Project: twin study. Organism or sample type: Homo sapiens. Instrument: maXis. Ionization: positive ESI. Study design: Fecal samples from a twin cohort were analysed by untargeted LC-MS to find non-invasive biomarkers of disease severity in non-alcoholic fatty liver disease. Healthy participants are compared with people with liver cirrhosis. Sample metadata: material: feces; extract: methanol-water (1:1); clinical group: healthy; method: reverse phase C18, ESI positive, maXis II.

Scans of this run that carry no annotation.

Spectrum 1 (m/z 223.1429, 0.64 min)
>33%: [123.091	223.142]
8-33%: [101.061	108.043	108.069	131.962	137.046	149.018	150.059	160.031	165.055	176.067	180.065	180.102	200.028	207.097]
<8%: [177.053	200.100	200.974	218.114]

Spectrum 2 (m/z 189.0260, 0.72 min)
>33%: [189.029]
8-33%: [142.032	143.067	144.113	171.057	181.000]
<8%: [97.951	102.968	129.047	134.062	146.050]

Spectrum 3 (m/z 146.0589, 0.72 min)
>33%: [146.061]
8-33%: [77.039	98.980	128.048]
<8%: [91.051	116.000	118.063	129.052	132.007]

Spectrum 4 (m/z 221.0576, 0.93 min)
>33%: [221.058]
8-33%: [171.073	186.089	187.095	203.141	218.060	218.106]
<8%: [134.973	184.076	185.078	196.929	203.037]

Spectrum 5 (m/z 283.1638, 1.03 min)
>33%: [183.112	283.164]
8-33%: [81.070	83.059	102.064	123.109	145.018	151.087	161.012	165.100	204.066	261.017	263.040]
<8%: [194.035	223.149	239.116]

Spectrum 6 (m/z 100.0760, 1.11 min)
>33%: [100.075]
8-33%: [79.029]

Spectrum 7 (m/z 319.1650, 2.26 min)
>33%: [219.116	319.168]
8-33%: [84.046	112.040	112.075	117.058	119.062	119.087	126.053	130.062	136.080	147.109	150.022	152.074	160.070	174.052	183.077	185.052	188.045	191.069	200.078	201.057	215.062	227.037	232.765	295.088	302.098	317.154]

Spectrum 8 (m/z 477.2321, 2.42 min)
>33%: [477.231]
8-33%: [86.096	115.079	120.082	159.088	190.057	199.084	288.106]
<8%: [80.057	84.046	91.056	92.982	99.040	110.068	130.087	171.093	182.094	183.058	208.097	234.154	247.060	247.115	252.125	277.086	310.142	380.069	388.188	470.716]

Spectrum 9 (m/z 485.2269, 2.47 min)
>33%: [423.224	482.265	483.267]
8-33%: [87.055	130.052	166.083	197.098	210.114	220.134	244.132	245.133	249.130	274.007	297.099	407.217	424.223	439.225]
<8%: [119.047	120.049	122.104	129.066	135.053	175.073	176.076	278.088	284.180	379.190	466.222]

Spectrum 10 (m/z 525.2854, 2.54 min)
>33%: [525.290]
8-33%: [136.077	161.101	175.080	250.038	333.018	369.166	470.156	476.250	523.209]
<8%: [82.057	84.044	105.069	130.053	159.093	176.072	187.064	200.112	201.082	247.124	272.175	300.023	328.048	342.150	349.078	397.198	419.239	523.177]

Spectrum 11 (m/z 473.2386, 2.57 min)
>33%: [473.240]
8-33%: [114.104	223.075	255.101	297.112]
<8%: [107.052	128.065	131.127	149.060	161.061	165.069	177.069	194.068	195.082	203.067	205.066	209.096	211.078	224.078	229.157	237.087	256.104	279.102	298.117	299.114	315.121	456.217	471.224]

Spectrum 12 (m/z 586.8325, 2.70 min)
>33%: [89.060	133.085	155.070	177.113]
8-33%: [87.045	120.081	121.079	123.046	140.038	171.126	174.075	175.099	180.098	219.133	240.089	243.125	243.150	251.078	261.134	283.169	304.049	305.149	306.037	335.134	433.478	437.243	522.719	560.282]

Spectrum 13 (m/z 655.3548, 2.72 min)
>33%: [89.060	652.341	655.352]
8-33%: [133.085	177.110	652.847]
<8%: [87.042	99.042	131.072	155.067	175.097	189.043	195.130	199.094	223.152	244.124	251.076	305.157	309.086	349.188	375.202	393.211	419.267	437.238	466.670	525.295	653.342	653.842]

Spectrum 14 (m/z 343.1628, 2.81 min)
>33%: [343.164]
8-33%: [95.088	127.092	141.052	150.969	157.079	212.031	215.117	218.194	263.139	309.221]
<8%: [110.072	139.043	143.085	151.068	171.043	187.112	192.081	200.162	213.078	217.074	241.081	247.075	263.073	269.113	277.102	282.131	290.186]

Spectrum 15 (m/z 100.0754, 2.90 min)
>33%: [100.075]
8-33%: [97.035]

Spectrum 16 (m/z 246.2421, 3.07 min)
>33%: [246.244]
8-33%: [88.074	106.085	109.067	123.028	149.127	170.018	178.073	205.073	229.230]
<8%: [158.001	192.067	228.234	240.057]

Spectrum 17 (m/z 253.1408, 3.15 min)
>33%: [253.142]
8-33%: [84.079	94.066	170.060	172.063	179.068	186.064	188.981	193.114	193.156	197.034	205.074	210.080	231.136	237.101	241.114]
<8%: [142.999	179.108	180.014	212.918	216.088	230.935	234.157	246.033	247.999	251.104]

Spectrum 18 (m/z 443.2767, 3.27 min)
>33%: [407.260	425.268]
8-33%: [109.102	165.074	299.163	305.179	309.183	327.191	328.199	351.187	351.265	361.257	379.262	389.241	397.275	398.282	399.274	408.261	409.277	410.345	426.277	427.272	440.286	441.267]
<8%: [161.134	209.128	293.147	380.267]

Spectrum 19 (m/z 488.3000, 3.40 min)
>33%: [488.305]
8-33%: [99.079	105.069	107.085	121.101	129.081	162.111	164.122	181.048	206.041	206.893	218.119	236.880	239.186	287.055	308.860	343.214	354.200	423.289	442.291	442.318	445.139	445.328	470.272	471.302	473.302	485.365]
<8%: [143.085]

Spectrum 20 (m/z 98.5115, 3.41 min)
>33%: [98.511]
8-33%: [97.010]

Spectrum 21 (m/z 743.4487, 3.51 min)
>33%: [383.218	401.229]
8-33%: [384.223	402.233	435.204	560.324	560.827]
<8%: [297.220	298.225	315.231	343.227	344.229	361.236	362.239	385.225	389.217	398.219	417.193	436.207	453.213	561.325	561.829	743.452]

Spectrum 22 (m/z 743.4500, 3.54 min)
>33%: [383.219	401.230]
8-33%: [384.223	402.232	560.323]
<8%: [200.150	344.233	361.230	362.245	385.227	417.197	435.200	436.214	560.827	743.449]

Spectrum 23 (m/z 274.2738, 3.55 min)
>33%: [274.277]
8-33%: [157.104	159.028]
<8%: [88.078	106.086	151.071	165.071	173.048	199.057	228.995	257.264]

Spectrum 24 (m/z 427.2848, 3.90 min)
>33%: [97.104	109.065	117.068	127.040	155.087	157.064	160.087	165.083	187.108	195.079	197.145	200.110	209.094	209.129	213.125	221.129	237.056	240.124	251.144	267.181	300.192	323.233	336.105	373.224	399.331	409.279]
8-33%: [243.178	409.255]

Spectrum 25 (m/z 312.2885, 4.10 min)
>33%: [312.293]
8-33%: [109.102	121.081	147.115	161.120	189.121	212.239	215.132	228.151	254.251	268.319	275.237]
<8%: [83.054	99.986	141.018	154.022	235.149	259.117	267.137	281.159	283.143	295.228	310.129	310.173]

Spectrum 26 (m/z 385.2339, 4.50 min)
>33%: [385.234]
8-33%: [136.926	162.002	225.073	283.095	381.674]
<8%: [121.060	284.244	367.329]

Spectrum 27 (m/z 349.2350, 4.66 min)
>33%: [349.239]
8-33%: [109.095	129.066	175.025	228.940	287.693	332.262	336.378]
<8%: [82.943]

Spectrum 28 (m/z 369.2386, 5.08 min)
>33%: [369.239]
8-33%: [111.113	148.107	319.208	347.225	351.224	367.179]
<8%: [133.096	151.107	167.072	170.119	181.084	185.136	337.276	351.132	354.232	366.434	367.301	367.342]

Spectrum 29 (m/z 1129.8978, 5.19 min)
>33%: [359.293]
8-33%: [341.284	360.297	753.603]
<8%: [121.100	123.118	135.116	147.114	149.131	163.147	177.164	181.120	195.137	209.153	223.169	235.168	237.185	245.228	249.184	263.197	277.215	323.271	342.286	361.298	717.581	735.592	736.593	754.602]

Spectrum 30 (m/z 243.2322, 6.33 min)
>33%: [243.234]
8-33%: [97.062	103.072	104.080	117.094	125.132	131.105	134.960	148.986	155.056	167.142	173.151	187.170	197.989	209.156	226.159]
<8%: [85.100	86.088	97.100	186.985	218.979	223.021]

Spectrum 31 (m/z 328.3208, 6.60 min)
>33%: [328.323]
8-33%: [310.312	311.291]
<8%: [88.050	99.111	105.072	109.102	111.115	129.070	135.115	179.069	183.071	198.093	211.160	215.010	228.084	231.064	233.183	234.094	239.244	256.103	276.133	280.305	292.190	303.941	310.276	312.298	326.100]

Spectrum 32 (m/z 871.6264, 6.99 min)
>33%: [447.306]
8-33%: [183.061	448.313	485.348]
<8%: [117.092	134.956	153.046	157.096	181.083	217.119	219.138	220.053	237.113	265.097	278.180	351.151	380.168	381.188	383.203	387.287	417.156	444.980	499.247	586.133	592.307	748.373	826.552	864.342]

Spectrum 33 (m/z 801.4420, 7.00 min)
>33%: [165.068	192.078	230.100	425.294	783.441	784.456	801.446]
8-33%: [119.082	171.061	178.089	190.066	194.092	195.094	207.092	215.079	218.096	220.091	231.100	237.118	241.087	242.095	243.100	246.080	261.142	362.137	595.346	613.376	785.432]

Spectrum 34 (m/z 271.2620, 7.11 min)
>33%: [271.266]
8-33%: [85.099	103.072	139.117	148.092	185.150	191.167	220.200	230.222]
<8%: [89.060	95.087	109.097	129.085	163.139	167.139	190.000	195.176	199.171	215.201	231.861	233.210	251.226]

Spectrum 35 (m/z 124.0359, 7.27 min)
>33%: [97.004	115.962	124.037]

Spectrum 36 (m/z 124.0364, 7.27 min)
>33%: [80.048	124.036]
8-33%: [97.047	115.964]

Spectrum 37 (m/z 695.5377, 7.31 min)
>33%: [165.092	267.170]
8-33%: [268.175]
<8%: [164.072	166.105	177.088	178.090	179.089	180.102	190.087	234.168	259.054	269.118	269.168	695.547]

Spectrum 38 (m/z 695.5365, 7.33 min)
>33%: [267.169]
8-33%: [165.090	268.172]
<8%: [166.094	178.089	190.088	205.120	208.100	225.126	264.112	689.624	695.533]

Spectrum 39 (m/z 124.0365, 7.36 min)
>33%: [87.739	124.035]
8-33%: [88.049]

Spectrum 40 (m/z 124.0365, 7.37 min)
>33%: [124.038]
8-33%: [118.969]

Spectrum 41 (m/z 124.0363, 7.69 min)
>33%: [124.087]
8-33%: [124.039]
<8%: [123.092]

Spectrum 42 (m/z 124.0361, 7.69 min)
>33%: [124.037]
8-33%: [83.060]

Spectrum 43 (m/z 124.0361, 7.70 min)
>33%: [106.015	124.037]
8-33%: [119.010]

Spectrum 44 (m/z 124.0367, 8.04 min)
>33%: [84.045	124.037]
8-33%: [112.035]

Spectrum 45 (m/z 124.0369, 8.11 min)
>33%: [84.056	95.060	124.034]
8-33%: [121.961]

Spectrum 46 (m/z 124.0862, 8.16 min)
>33%: [124.036	124.087]
<8%: [123.078]

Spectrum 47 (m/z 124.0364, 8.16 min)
>33%: [116.986	124.036]

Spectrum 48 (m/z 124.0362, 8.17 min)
>33%: [83.057	84.042	124.036]

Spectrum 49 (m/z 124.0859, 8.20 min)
>33%: [124.088]
8-33%: [83.058]

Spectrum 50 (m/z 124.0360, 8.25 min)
>33%: [124.087]
8-33%: [124.036]
<8%: [123.095]

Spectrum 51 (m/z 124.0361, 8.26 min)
>33%: [83.063]
